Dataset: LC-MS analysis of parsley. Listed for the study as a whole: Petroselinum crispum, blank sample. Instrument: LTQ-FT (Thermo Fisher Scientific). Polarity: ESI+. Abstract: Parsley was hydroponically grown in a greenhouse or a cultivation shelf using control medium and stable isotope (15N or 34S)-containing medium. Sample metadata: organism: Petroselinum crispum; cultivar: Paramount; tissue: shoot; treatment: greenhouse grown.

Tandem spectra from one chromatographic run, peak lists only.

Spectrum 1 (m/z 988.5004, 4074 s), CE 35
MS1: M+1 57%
strong (>30%): 679.449 826.393
medium (5-30%): 661.324 697.386 808.431 841.429 859.190 970.435
weak (<5%): 751.523

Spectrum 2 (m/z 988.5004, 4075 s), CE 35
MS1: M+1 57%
strong (>30%): 680.459 827.431
medium (5-30%): 662.347 679.385 698.435 808.768 809.442 826.534 842.339 860.287

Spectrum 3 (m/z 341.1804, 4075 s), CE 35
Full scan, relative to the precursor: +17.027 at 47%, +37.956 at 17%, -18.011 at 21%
strong (>30%): 323.338
medium (5-30%): 322.731
weak (<5%): 134.996 305.298 312.236

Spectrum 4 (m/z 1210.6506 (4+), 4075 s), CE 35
strong (>30%): 1103.075 1427.668 1476.658
medium (5-30%): 894.523 1129.374 1163.937 1262.005 1369.961 1388.181 1507.866

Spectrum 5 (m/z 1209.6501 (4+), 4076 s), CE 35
strong (>30%): 885.611 1047.264 1393.193 1522.615
medium (5-30%): 949.507 1097.165 1139.402 1173.290 1191.681 1261.438

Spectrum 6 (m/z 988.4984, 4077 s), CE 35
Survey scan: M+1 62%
strong (>30%): 679.439 826.392
medium (5-30%): 697.358 808.501 841.225 859.238 970.390
weak (<5%): 790.393 913.340

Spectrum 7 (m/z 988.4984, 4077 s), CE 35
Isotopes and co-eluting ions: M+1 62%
strong (>30%): 680.529 826.814 827.447
medium (5-30%): 662.559 679.372 697.532 698.400 809.353 842.362 860.071

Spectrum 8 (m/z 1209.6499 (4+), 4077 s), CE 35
strong (>30%): 472.061 490.328 653.767 784.419 935.218 1047.615 1060.732 1738.037

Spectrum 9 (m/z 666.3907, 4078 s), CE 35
strong (>30%): 541.193
medium (5-30%): 191.063 234.974 278.956 323.069 367.009 498.923 540.496

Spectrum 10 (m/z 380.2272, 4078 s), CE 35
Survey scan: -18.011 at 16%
strong (>30%): 362.249
medium (5-30%): 242.968 278.160 296.269 296.892 301.926 327.365 336.341 339.325 363.214

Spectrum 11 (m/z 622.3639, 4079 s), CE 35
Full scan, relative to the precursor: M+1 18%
strong (>30%): 497.061
medium (5-30%): 190.923 234.932 278.857 323.114 454.984

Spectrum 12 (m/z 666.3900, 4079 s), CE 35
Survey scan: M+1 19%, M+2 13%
strong (>30%): 541.237
medium (5-30%): 190.898 234.955 278.911 322.953 366.985 499.069 540.519

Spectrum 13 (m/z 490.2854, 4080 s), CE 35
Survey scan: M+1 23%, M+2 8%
strong (>30%): 365.094
weak (<5%): 472.297

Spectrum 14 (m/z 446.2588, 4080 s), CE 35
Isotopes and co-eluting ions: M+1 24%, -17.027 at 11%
strong (>30%): 320.980 429.026
medium (5-30%): 191.108 273.264 383.259 410.251 411.021 427.741 428.397

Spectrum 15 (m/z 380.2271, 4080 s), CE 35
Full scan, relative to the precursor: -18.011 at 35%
strong (>30%): 362.321
medium (5-30%): 174.983 330.050 344.777 358.266 359.906 361.657 363.110 370.712 371.319

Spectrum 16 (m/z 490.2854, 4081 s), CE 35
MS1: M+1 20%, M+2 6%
strong (>30%): 365.106

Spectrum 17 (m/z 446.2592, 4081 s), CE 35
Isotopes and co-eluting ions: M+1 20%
strong (>30%): 321.106 428.666
medium (5-30%): 427.408 429.800
weak (<5%): 324.973 409.395

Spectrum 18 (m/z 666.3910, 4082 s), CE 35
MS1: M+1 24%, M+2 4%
strong (>30%): 541.173
medium (5-30%): 190.919 235.006 278.963 323.040 366.844 499.120 540.519

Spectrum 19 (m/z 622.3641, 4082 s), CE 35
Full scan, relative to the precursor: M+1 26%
strong (>30%): 497.036
medium (5-30%): 191.055 234.913 278.996 322.850 455.101

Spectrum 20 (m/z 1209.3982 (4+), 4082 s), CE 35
strong (>30%): 1036.517 1374.648 1427.016 1469.991 1475.658
medium (5-30%): 782.588 1047.424 1252.034 1384.889 1459.579

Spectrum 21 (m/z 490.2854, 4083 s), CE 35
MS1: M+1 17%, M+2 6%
strong (>30%): 365.032

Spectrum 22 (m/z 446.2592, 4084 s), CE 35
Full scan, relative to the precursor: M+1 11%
strong (>30%): 321.035 428.520
medium (5-30%): 410.372 411.037 429.171

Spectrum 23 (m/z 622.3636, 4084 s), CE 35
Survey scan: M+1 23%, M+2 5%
strong (>30%): 497.225
medium (5-30%): 191.077 235.012 279.000 322.953 455.103 496.568

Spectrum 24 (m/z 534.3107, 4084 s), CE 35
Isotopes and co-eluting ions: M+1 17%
strong (>30%): 409.015
medium (5-30%): 191.064 367.044
weak (<5%): 278.921

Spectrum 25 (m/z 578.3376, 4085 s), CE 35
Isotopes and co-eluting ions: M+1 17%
strong (>30%): 452.975
medium (5-30%): 190.960 234.961 278.940 411.072

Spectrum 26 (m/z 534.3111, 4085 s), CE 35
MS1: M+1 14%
strong (>30%): 409.052
medium (5-30%): 190.969 278.984 367.110

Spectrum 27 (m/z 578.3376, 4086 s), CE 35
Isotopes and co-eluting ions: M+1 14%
strong (>30%): 453.173
medium (5-30%): 191.037 235.000 278.944 411.040 452.507

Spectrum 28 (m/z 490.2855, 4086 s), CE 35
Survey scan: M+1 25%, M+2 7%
strong (>30%): 365.084 366.136
medium (5-30%): 473.054

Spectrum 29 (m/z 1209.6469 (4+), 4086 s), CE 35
strong (>30%): 1261.646 1331.839 1414.504 1426.829 1469.828 1475.884 1477.326
medium (5-30%): 657.357 1395.065 1608.745

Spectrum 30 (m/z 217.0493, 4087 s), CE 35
strong (>30%): 185.028 201.923
medium (5-30%): 161.038 172.976 189.051

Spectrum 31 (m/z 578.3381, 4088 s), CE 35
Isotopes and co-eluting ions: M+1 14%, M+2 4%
strong (>30%): 453.182
medium (5-30%): 191.090 234.975 279.109 411.028 452.525

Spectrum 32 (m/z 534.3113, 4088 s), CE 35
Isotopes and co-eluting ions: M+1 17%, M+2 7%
strong (>30%): 409.037
medium (5-30%): 190.985 366.972

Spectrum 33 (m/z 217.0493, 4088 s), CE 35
strong (>30%): 184.974 201.988
medium (5-30%): 160.998 173.058 189.006

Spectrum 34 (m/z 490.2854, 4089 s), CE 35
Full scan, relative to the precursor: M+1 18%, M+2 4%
strong (>30%): 365.081 366.089
weak (<5%): 473.442

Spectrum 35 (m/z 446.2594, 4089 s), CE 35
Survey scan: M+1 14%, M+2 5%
strong (>30%): 321.059 322.132 411.479 429.382
medium (5-30%): 389.216 409.343 412.228 419.005 430.463 437.794

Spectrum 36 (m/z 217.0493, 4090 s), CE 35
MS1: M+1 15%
strong (>30%): 185.001 201.966
medium (5-30%): 161.082 173.071 189.048

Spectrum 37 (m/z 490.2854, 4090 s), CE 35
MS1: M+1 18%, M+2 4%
strong (>30%): 364.998 366.081
medium (5-30%): 473.479

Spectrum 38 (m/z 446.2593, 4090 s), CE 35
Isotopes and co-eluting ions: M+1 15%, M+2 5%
strong (>30%): 321.278 322.251 429.525
medium (5-30%): 255.226 313.039 341.398 411.446 412.250 413.301 420.332

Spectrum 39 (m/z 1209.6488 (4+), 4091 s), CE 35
strong (>30%): 410.307 604.432 988.744 1261.084 1393.394 1420.657 1450.436 1458.537 1475.719
medium (5-30%): 1296.613

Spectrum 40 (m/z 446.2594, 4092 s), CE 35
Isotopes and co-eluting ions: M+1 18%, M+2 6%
strong (>30%): 321.240 322.144 429.215
medium (5-30%): 230.195 254.896 358.922 401.184 430.000 430.713
weak (<5%): 267.083

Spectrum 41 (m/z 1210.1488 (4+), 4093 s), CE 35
strong (>30%): 1261.106 1475.809
medium (5-30%): 1355.870 1393.151 1410.524 1427.204 1460.690 1464.010 1470.117 1476.570

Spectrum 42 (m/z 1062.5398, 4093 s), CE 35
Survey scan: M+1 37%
strong (>30%): 1026.256 1044.406
medium (5-30%): 864.539 900.289 1043.479

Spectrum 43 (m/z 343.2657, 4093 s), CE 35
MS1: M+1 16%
strong (>30%): 325.300
medium (5-30%): 314.323 324.395
weak (<5%): 307.297

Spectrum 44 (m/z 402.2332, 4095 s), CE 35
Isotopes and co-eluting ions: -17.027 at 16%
strong (>30%): 384.388 385.221
medium (5-30%): 268.166 270.956 327.959 339.420 356.294 366.739 369.244 370.383

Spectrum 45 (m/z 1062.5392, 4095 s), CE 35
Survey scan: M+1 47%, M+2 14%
strong (>30%): 1026.548 1044.371
medium (5-30%): 864.552 1008.241
weak (<5%): 707.565 1025.792

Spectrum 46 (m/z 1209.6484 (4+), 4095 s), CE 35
strong (>30%): 1261.525 1427.235 1476.333
medium (5-30%): 1155.361 1255.467 1355.683 1393.543 1421.302 1464.686 1470.422

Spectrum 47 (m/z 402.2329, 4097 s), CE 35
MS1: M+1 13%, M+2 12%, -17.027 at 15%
strong (>30%): 356.282 384.295 385.121
medium (5-30%): 267.888 269.184 326.948 341.286 349.281 366.924 370.089

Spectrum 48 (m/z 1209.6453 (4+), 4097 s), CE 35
strong (>30%): 1475.907
medium (5-30%): 884.678 1256.168 1261.267 1337.703 1355.556 1393.552 1427.329 1470.347 1476.789

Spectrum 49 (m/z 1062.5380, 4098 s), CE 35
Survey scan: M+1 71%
strong (>30%): 1026.408 1044.288
medium (5-30%): 864.648 897.718
weak (<5%): 900.314

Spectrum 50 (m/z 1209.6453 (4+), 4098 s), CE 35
strong (>30%): 1261.407 1355.866 1393.685 1476.069 1476.808
medium (5-30%): 1054.493 1388.278 1427.188 1470.364 1477.883

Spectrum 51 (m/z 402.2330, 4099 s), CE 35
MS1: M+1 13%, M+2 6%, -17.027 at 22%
strong (>30%): 340.346 384.392 385.172
medium (5-30%): 283.345 327.295 328.279 342.243 356.309 367.138 374.672

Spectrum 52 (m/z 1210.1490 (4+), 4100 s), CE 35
strong (>30%): 1261.317 1469.822 1476.115
medium (5-30%): 410.452 1036.275 1047.451 1054.447 1255.346 1393.464 1420.798

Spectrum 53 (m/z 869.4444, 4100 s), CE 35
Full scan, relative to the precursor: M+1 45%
strong (>30%): 707.287
medium (5-30%): 618.470 689.358 815.425
weak (<5%): 586.370 833.475

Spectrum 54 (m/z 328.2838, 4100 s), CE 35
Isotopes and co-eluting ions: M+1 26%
strong (>30%): 310.387
medium (5-30%): 269.177

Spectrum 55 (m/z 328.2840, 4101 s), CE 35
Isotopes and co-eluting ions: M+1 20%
strong (>30%): 310.286
medium (5-30%): 269.179 309.186 311.108
weak (<5%): 292.327

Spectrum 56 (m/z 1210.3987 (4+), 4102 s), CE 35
strong (>30%): 1476.458
medium (5-30%): 579.553 1054.271 1255.408 1261.550 1289.866 1393.440 1427.202 1470.190 1475.811

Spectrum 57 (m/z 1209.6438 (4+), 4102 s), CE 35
strong (>30%): 563.923 859.369 1036.458 1047.355 1133.705 1791.616
medium (5-30%): 1029.479 1162.881 1196.640 1978.175

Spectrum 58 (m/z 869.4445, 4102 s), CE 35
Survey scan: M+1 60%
strong (>30%): 707.295
medium (5-30%): 586.525 618.378 689.377

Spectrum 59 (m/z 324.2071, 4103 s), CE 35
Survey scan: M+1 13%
strong (>30%): 268.121

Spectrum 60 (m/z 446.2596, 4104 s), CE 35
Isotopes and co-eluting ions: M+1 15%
strong (>30%): 321.098 428.444
medium (5-30%): 410.085 410.845 429.160 430.095
weak (<5%): 400.246

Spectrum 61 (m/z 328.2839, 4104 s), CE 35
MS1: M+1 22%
strong (>30%): 310.237
medium (5-30%): 269.215 292.215 309.159 311.206

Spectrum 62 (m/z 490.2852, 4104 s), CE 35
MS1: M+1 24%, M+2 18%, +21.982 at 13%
strong (>30%): 365.173
medium (5-30%): 472.225
weak (<5%): 454.717

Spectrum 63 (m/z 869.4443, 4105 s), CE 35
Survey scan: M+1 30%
strong (>30%): 707.427
medium (5-30%): 586.476 618.377 689.393
weak (<5%): 815.265 833.408

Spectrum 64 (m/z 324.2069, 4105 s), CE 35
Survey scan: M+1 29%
strong (>30%): 268.180

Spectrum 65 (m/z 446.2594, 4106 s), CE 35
strong (>30%): 321.098 428.467 429.219
medium (5-30%): 338.986 409.700 410.464
weak (<5%): 267.290 366.667 404.159

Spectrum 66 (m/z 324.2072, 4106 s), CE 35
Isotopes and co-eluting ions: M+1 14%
strong (>30%): 268.163

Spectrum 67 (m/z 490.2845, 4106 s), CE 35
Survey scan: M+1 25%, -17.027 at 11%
strong (>30%): 365.053
medium (5-30%): 472.142
weak (<5%): 454.109 473.145

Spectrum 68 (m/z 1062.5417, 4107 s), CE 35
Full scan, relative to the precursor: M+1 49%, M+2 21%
strong (>30%): 1027.320 1045.346
medium (5-30%): 933.582

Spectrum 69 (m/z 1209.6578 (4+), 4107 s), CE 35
strong (>30%): 975.724 1007.883 1071.538 1147.279 1159.172 1191.589 1284.545 1392.489 1668.799 1843.144

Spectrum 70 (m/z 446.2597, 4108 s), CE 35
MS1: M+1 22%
strong (>30%): 321.104 429.035
medium (5-30%): 296.192 400.261 410.063 411.018 428.000
weak (<5%): 318.313 412.388 430.209

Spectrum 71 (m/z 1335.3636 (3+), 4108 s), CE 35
strong (>30%): 1418.672 1475.179 1616.777 1617.453
medium (5-30%): 771.195 1127.117 1167.223 1214.905 1369.164 1475.963

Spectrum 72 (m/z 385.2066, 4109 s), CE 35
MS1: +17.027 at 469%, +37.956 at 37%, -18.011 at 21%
strong (>30%): 366.661
medium (5-30%): 123.166 235.139 237.235 253.217 311.141 327.168 329.304 339.347 369.332

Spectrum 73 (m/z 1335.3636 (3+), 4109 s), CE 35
strong (>30%): 1369.312 1419.042 1475.519 1617.265
medium (5-30%): 771.215 1036.081 1167.621 1466.700 1476.388 1525.056

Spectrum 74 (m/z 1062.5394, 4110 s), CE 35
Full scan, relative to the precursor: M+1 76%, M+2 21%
strong (>30%): 1027.368 1045.522
medium (5-30%): 715.002 739.481 897.553 1044.871
weak (<5%): 930.704

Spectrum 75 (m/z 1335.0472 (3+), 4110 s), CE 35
strong (>30%): 1036.158 1369.069 1475.226 1616.876
medium (5-30%): 1080.054 1166.911 1265.909 1266.646 1418.820 1747.803

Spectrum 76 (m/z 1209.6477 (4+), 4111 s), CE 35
strong (>30%): 1261.091 1469.781
medium (5-30%): 792.429 1036.871 1054.447 1249.281 1254.899 1332.909 1393.482 1801.359

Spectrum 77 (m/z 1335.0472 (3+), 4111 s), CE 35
strong (>30%): 1369.470 1419.127 1475.414 1616.821 1617.476
medium (5-30%): 624.079 1036.137 1266.096 1267.083 1476.481

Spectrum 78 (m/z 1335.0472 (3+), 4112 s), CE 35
strong (>30%): 1305.529 1418.936 1475.401 1608.621
medium (5-30%): 624.029 1016.174 1172.253 1265.826 1616.552 1617.734

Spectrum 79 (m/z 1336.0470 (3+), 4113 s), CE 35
strong (>30%): 1369.430 1418.994 1475.480 1617.123
medium (5-30%): 771.149 1036.073 1214.903 1266.232 1267.328 1525.292

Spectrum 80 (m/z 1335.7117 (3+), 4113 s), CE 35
strong (>30%): 1369.067 1418.847 1475.315 1616.885
medium (5-30%): 771.233 1036.188 1167.068 1214.925 1266.344 1369.899

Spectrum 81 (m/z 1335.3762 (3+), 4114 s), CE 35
strong (>30%): 1121.237 1245.119 1369.271 1383.799 1418.762 1432.633 1475.059
medium (5-30%): 771.196 982.905 1475.996

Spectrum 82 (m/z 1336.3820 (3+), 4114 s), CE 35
strong (>30%): 1036.054 1369.637 1370.390 1419.456 1475.653 1476.371 1617.265 1617.938
medium (5-30%): 771.061 1266.058

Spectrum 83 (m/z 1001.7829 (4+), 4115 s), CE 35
strong (>30%): 692.289 710.393 779.063 838.618 839.467 1129.683 1165.649 1174.332 1214.587
medium (5-30%): 718.219

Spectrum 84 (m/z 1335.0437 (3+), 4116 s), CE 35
strong (>30%): 452.026 607.017 1214.679 1264.337 1369.734 1475.082 1560.117 1608.097 1617.121
medium (5-30%): 1131.063

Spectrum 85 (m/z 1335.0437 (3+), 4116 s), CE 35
strong (>30%): 1369.658 1419.339 1475.933 1617.570
medium (5-30%): 771.109 1036.145 1168.327 1266.017 1267.011 1475.146

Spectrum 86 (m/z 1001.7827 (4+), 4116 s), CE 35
strong (>30%): 606.151 674.532 821.138 838.964 839.670 913.038 921.108 958.750 983.111 1080.004

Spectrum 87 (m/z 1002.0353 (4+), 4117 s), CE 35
strong (>30%): 633.566 692.430 839.563 913.481 1165.567 1214.424
medium (5-30%): 539.143 914.176 1080.175 1129.602

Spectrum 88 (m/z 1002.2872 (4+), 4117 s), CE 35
strong (>30%): 606.615 1078.238 1129.907 1165.914 1214.878 1369.423
medium (5-30%): 692.424 839.359 1080.089 1370.175

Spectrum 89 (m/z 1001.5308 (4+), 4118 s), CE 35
strong (>30%): 839.444 1079.779 1080.535 1185.885 1214.757
medium (5-30%): 771.000 821.625 1036.129 1166.257 1248.492

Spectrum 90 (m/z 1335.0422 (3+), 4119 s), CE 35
strong (>30%): 1369.584 1419.115 1475.543 1476.234 1617.111 1617.740
medium (5-30%): 1036.262 1167.351 1370.283 1419.891

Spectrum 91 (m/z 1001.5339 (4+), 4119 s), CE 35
strong (>30%): 838.407 839.311
medium (5-30%): 421.341 692.265 821.704 872.475 983.548 1078.080 1165.665 1369.326

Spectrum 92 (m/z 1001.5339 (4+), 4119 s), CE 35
strong (>30%): 839.266 913.624 1078.360 1079.456 1080.452 1127.541 1130.160 1186.276 1214.751 1369.880

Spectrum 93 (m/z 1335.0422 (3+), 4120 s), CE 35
strong (>30%): 699.430 964.182 1010.007 1033.662 1172.275 1266.577 1275.787 1369.124
medium (5-30%): 1203.858 1418.589

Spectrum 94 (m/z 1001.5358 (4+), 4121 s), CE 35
strong (>30%): 839.425 914.095 983.804 1067.187 1078.357 1079.976 1080.709 1165.676
medium (5-30%): 821.563 1214.936

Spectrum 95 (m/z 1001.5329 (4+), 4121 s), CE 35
strong (>30%): 817.156 839.594 913.633 1078.639 1080.363 1127.581 1130.164 1165.898 1214.810 1369.297

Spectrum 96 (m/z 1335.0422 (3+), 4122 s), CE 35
strong (>30%): 1136.308 1214.467 1417.094
medium (5-30%): 834.117 849.346 1049.232 1137.473 1290.413 1368.781 1490.522

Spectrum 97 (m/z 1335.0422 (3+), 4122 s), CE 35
strong (>30%): 1370.415 1476.280 1618.180
medium (5-30%): 771.281 868.751 1037.305 1419.185 1420.011 1617.430 1619.040

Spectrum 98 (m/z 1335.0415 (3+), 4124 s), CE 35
strong (>30%): 960.119 1616.980
medium (5-30%): 1172.374 1182.563 1239.614 1313.417 1844.240

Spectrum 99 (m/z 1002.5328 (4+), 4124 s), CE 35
strong (>30%): 913.741 1078.503 1079.105 1127.708 1129.962 1165.711 1215.014 1215.771 1370.270
medium (5-30%): 840.379

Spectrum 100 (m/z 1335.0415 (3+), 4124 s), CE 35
strong (>30%): 1370.522 1476.481 1618.188
medium (5-30%): 1036.186 1266.933 1317.953 1369.350 1419.116 1419.905 1475.467
